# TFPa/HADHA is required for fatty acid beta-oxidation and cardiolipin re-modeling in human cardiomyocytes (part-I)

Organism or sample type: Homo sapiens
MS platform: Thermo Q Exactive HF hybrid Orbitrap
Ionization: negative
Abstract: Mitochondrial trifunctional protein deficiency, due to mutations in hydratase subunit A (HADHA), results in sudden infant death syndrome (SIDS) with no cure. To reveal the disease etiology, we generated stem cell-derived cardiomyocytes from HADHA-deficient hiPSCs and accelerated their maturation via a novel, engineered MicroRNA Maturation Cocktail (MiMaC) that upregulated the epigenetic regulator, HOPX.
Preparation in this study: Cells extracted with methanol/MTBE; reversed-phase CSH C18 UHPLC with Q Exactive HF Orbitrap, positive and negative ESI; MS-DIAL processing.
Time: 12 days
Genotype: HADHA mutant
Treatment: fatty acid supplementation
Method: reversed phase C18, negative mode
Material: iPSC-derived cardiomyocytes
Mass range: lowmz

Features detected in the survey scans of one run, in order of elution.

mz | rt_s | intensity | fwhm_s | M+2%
871.6267 | 370 | 1.4e5 | 8 | -
852.4860 | 370 | 1.4e5 | 5 | -
158.9382 | 370 | 1.4e5 | 8 | -
212.1327 | 370 | 8.4e5 | 9 | -
212.0900 | 370 | 4.9e5 | 136 | -
212.0556 | 370 | 2.5e5 | 33 | -
697.4366 | 371 | 2.3e5 | 6 | -
748.5672 | 371 | 1.5e5 | 3 | -
208.3527 | 371 | 1.5e5 | 4 | -
255.0726 | 372 | 1.6e5 | 13 | -
186.1388 | 372 | 5.1e5 | 5 | -
782.5712 | 372 | 4.6e5 | 3 | -
298.1299 | 372 | 3.7e5 | 28 | -
507.3744 | 372 | 3.4e5 | 5 | -
817.6169 | 372 | 3.0e5 | 3 | -
713.5366 | 372 | 3.0e5 | 3 | -
325.1841 | 372 | 2.9e5 | 7 | -
834.5649 | 372 | 2.9e5 | 3 | -
186.1441 | 372 | 2.8e5 | 5 | -
383.1746 | 372 | 2.5e5 | 4 | -
212.9254 | 372 | 2.4e5 | 5 | -
186.3897 | 372 | 2.4e5 | 5 | -
188.1401 | 372 | 2.4e5 | 6 | -
814.6424 | 372 | 2.3e5 | 4 | -
619.4622 | 372 | 2.2e5 | 5 | -
403.3067 | 372 | 1.9e5 | 4 | -
697.9355 | 372 | 1.8e5 | 2 | -
605.4470 | 372 | 1.8e5 | 2 | -
578.4172 | 372 | 1.6e5 | 3 | -
159.9779 | 372 | 1.5e5 | 14 | -
405.3039 | 372 | 1.4e5 | 5 | -
820.5869 | 373 | 9.9e5 | 4 | 21
794.5714 | 373 | 9.6e5 | 8 | -
293.1759 | 373 | 9.3e5 | 50 | -
212.0204 | 373 | 6.6e5 | 3 | -
844.6067 | 373 | 5.5e5 | 8 | -
826.5590 | 373 | 4.5e5 | 6 | -
812.5440 | 373 | 2.7e5 | 7 | -
790.5970 | 373 | 2.5e5 | 4 | -
434.3383 | 373 | 2.4e5 | 4 | -
